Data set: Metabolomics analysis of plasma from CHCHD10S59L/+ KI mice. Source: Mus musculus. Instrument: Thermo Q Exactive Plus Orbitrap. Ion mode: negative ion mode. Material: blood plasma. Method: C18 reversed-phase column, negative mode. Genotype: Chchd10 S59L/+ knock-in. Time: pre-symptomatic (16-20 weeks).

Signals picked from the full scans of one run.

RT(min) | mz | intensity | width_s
13.87 | 652.293 | 1.6e5 | 4
13.87 | 696.305 | 1.6e5 | 6
13.87 | 283.102 | 1.5e5 | 5
13.88 | 421.297 | 2.7e5 | 3
13.88 | 171.102 | 2.6e5 | 3
13.88 | 114.989 | 2.1e5 | 7
13.89 | 650.405 | 2.5e5 | 5
13.89 | 565.384 | 1.7e5 | 3
13.91 | 326.271 | 4.6e5 | 3
13.91 | 413.306 | 1.9e5 | 3
13.93 | 157.086 | 1.9e5 | 3
13.93 | 268.869 | 1.8e5 | 36
13.93 | 529.282 | 8.1e5 | 2
13.93 | 297.244 | 6.1e5 | 3
13.93 | 114.989 | 1.5e5 | 1
13.94 | 682.431 | 2.0e5 | 3
13.95 | 114.933 | 7.9e5 | 5
13.96 | 342.873 | 1.8e5 | 11
13.96 | 449.328 | 4.9e5 | 4
13.96 | 112.972 | 1.5e5 | 3
13.97 | 712.441 | 1.7e5 | 5
13.97 | 740.437 | 2.1e5 | 3
13.98 | 97.930 | 3.0e5 | 3
13.98 | 114.989 | 2.1e5 | 9
13.99 | 113.023 | 1.9e5 | 29
13.99 | 134.921 | 1.6e5 | 2
13.99 | 508.877 | 3.5e5 | 7
13.99 | 328.904 | 3.5e5 | 34
13.99 | 101.923 | 2.7e5 | 2
13.99 | 370.146 | 2.3e5 | 3
13.99 | 142.928 | 2.0e5 | 6
13.99 | 225.124 | 1.7e5 | 3
13.99 | 100.925 | 9.8e5 | 3
13.99 | 353.143 | 8.3e5 | 2
13.99 | 100.932 | 6.3e5 | 4
13.99 | 110.975 | 5.4e5 | 3
13.99 | 133.922 | 5.0e5 | 4
13.99 | 134.894 | 4.9e5 | 5
13.99 | 145.923 | 4.6e5 | 7
13.99 | 380.190 | 4.2e5 | 2
13.99 | 806.218 | 3.9e5 | 23
13.99 | 327.164 | 3.6e5 | 3
13.99 | 256.156 | 2.7e5 | 3
13.99 | 224.129 | 2.6e5 | 2
13.99 | 323.190 | 2.6e5 | 5
13.99 | 301.218 | 2.5e5 | 2
13.99 | 171.946 | 2.4e5 | 3
13.99 | 307.159 | 2.4e5 | 3
13.99 | 339.148 | 2.2e5 | 3
13.99 | 159.946 | 2.2e5 | 4
13.99 | 149.026 | 2.1e5 | 2
13.99 | 407.284 | 2.0e5 | 3
13.99 | 433.336 | 1.8e5 | 2
13.99 | 394.891 | 1.8e5 | 4
13.99 | 71.012 | 1.4e5 | 8
14.00 | 535.386 | 6.9e5 | 3
14.00 | 61.987 | 6.7e5 | 2
14.00 | 304.914 | 5.2e5 | 39
14.00 | 396.891 | 5.0e5 | 9
14.00 | 440.889 | 4.4e5 | 12
14.00 | 253.217 | 4.3e5 | 2
14.00 | 313.165 | 4.2e5 | 33
14.00 | 375.276 | 4.0e5 | 2
14.00 | 97.930 | 4.0e5 | 3
14.00 | 576.865 | 4.0e5 | 5
14.00 | 362.941 | 3.9e5 | 22
14.00 | 549.402 | 3.4e5 | 3
14.00 | 401.310 | 3.3e5 | 2
14.00 | 279.128 | 3.2e5 | 2
14.00 | 417.341 | 3.0e5 | 2
14.00 | 327.127 | 2.6e5 | 3
14.00 | 712.840 | 2.2e5 | 5
14.00 | 309.205 | 2.0e5 | 3
14.00 | 365.247 | 1.9e5 | 1
14.00 | 311.935 | 1.8e5 | 7
14.00 | 421.227 | 1.8e5 | 3
14.00 | 417.304 | 1.6e5 | 2
14.00 | 225.062 | 1.5e5 | 3
14.00 | 391.289 | 7.9e5 | 6
14.00 | 582.881 | 7.8e5 | 8
14.00 | 398.887 | 2.3e5 | 4
14.00 | 385.315 | 1.6e5 | 4
14.01 | 724.874 | 2.4e5 | 6
14.01 | 190.928 | 2.0e5 | 8
14.01 | 176.951 | 1.4e5 | 4
14.01 | 656.886 | 4.3e5 | 9
14.01 | 372.902 | 3.6e5 | 13
14.01 | 118.932 | 2.0e5 | 18
14.01 | 807.220 | 1.9e5 | 5
14.01 | 431.320 | 1.5e5 | 3
14.02 | 588.898 | 7.7e5 | 6
14.02 | 650.869 | 5.1e5 | 8
14.02 | 489.363 | 3.3e5 | 9
14.02 | 644.852 | 2.8e5 | 6
14.02 | 379.922 | 1.9e5 | 13
14.02 | 453.927 | 1.8e5 | 5
14.02 | 430.929 | 1.6e5 | 4
14.02 | 718.857 | 3.4e5 | 7
14.02 | 786.844 | 2.1e5 | 8
14.02 | 104.953 | 2.0e5 | 67
14.02 | 159.978 | 1.9e5 | 10
14.02 | 136.891 | 1.8e5 | 5
14.02 | 447.910 | 1.7e5 | 4
14.03 | 395.281 | 1.6e5 | 2
14.03 | 417.263 | 3.8e5 | 3
14.04 | 271.228 | 4.4e5 | 22
14.04 | 690.400 | 2.2e5 | 11
14.04 | 571.343 | 2.0e5 | 2
14.04 | 485.250 | 1.5e5 | 2
14.04 | 485.397 | 4.8e5 | 3
14.04 | 582.273 | 4.7e5 | 6
14.04 | 299.260 | 3.3e5 | 4
14.04 | 622.335 | 2.7e5 | 6
14.05 | 732.408 | 3.2e5 | 4
14.05 | 650.260 | 1.8e5 | 7
14.08 | 241.217 | 3.0e5 | 3
14.08 | 371.176 | 2.2e5 | 3
14.09 | 575.138 | 1.5e5 | 3
14.09 | 341.143 | 3.1e5 | 3
14.09 | 377.193 | 1.5e5 | 2
14.10 | 285.208 | 5.2e5 | 3
14.10 | 343.995 | 2.8e5 | 1
14.10 | 370.146 | 2.3e5 | 3
14.10 | 507.151 | 1.7e5 | 2
14.10 | 309.205 | 1.7e5 | 2
14.10 | 439.163 | 1.6e5 | 3
14.11 | 313.239 | 4.1e5 | 3
14.12 | 299.223 | 3.0e5 | 3
14.13 | 794.445 | 1.7e5 | 4
14.13 | 447.144 | 2.3e5 | 17
14.13 | 395.221 | 2.1e5 | 3
14.14 | 114.933 | 7.1e5 | 3
14.14 | 694.431 | 3.5e5 | 5
14.14 | 367.265 | 1.7e5 | 2
14.15 | 726.458 | 6.9e5 | 6
14.15 | 571.290 | 3.5e5 | 24
14.15 | 594.341 | 1.7e5 | 9
14.15 | 480.310 | 2.5e5 | 5
14.15 | 275.169 | 1.6e5 | 28
14.16 | 371.221 | 2.6e5 | 3
14.16 | 439.209 | 1.5e5 | 2
14.17 | 115.932 | 4.1e5 | 4
14.17 | 112.997 | 1.9e5 | 4
14.17 | 419.317 | 6.6e5 | 3
14.17 | 704.416 | 2.6e5 | 7
14.17 | 527.356 | 2.3e5 | 7
14.18 | 299.260 | 6.3e5 | 3
14.18 | 545.167 | 2.2e5 | 3
14.19 | 347.221 | 6.3e5 | 3
14.19 | 415.209 | 6.1e5 | 2
14.19 | 409.191 | 4.5e5 | 3
14.19 | 483.196 | 2.8e5 | 3
14.19 | 551.184 | 2.4e5 | 2
14.19 | 408.162 | 2.1e5 | 3
14.19 | 613.154 | 2.0e5 | 3
14.19 | 379.157 | 9.0e5 | 16
14.20 | 526.352 | 6.2e5 | 11
14.20 | 477.179 | 3.4e5 | 3
14.20 | 115.907 | 2.4e5 | 2
14.22 | 100.925 | 4.5e5 | 4
14.22 | 405.301 | 1.5e5 | 3
14.23 | 354.302 | 2.3e5 | 3
14.24 | 114.989 | 1.9e5 | 11
14.25 | 429.301 | 1.5e5 | 3
14.26 | 114.933 | 7.1e5 | 8
14.26 | 331.123 | 1.8e5 | 11
14.26 | 433.333 | 8.0e5 | 3
14.26 | 684.411 | 2.2e5 | 5
14.26 | 501.321 | 2.0e5 | 2
14.27 | 100.932 | 6.8e5 | 2
14.28 | 114.933 | 7.3e5 | 6
14.28 | 327.255 | 2.4e5 | 2
14.29 | 114.989 | 1.7e5 | 6
14.30 | 804.576 | 1.4e5 | 13
14.30 | 698.426 | 5.4e5 | 5
14.30 | 97.930 | 2.5e5 | 9
14.30 | 509.397 | 1.9e5 | 2
14.30 | 415.323 | 1.7e5 | 3
14.31 | 352.286 | 3.0e5 | 3
14.31 | 637.392 | 2.7e5 | 6
14.31 | 130.983 | 1.9e5 | 4
14.32 | 146.960 | 4.8e5 | 33
14.33 | 636.389 | 6.6e5 | 8
14.33 | 552.368 | 3.2e5 | 9
14.33 | 499.413 | 2.8e5 | 2
14.33 | 585.358 | 1.6e5 | 2
14.34 | 341.306 | 1.5e5 | 3
14.34 | 429.302 | 2.3e5 | 3
14.35 | 299.223 | 2.2e5 | 6
14.35 | 421.297 | 2.2e5 | 2
14.35 | 313.239 | 1.9e5 | 3
14.36 | 368.317 | 1.6e5 | 5
14.37 | 558.334 | 3.1e5 | 9
14.37 | 173.925 | 4.9e5 | 13
14.37 | 722.462 | 1.4e5 | 4
14.38 | 638.357 | 2.9e5 | 8
14.38 | 766.309 | 2.6e5 | 5
14.38 | 119.034 | 1.9e5 | 81
14.38 | 377.273 | 5.2e5 | 45
14.38 | 242.176 | 3.6e5 | 3
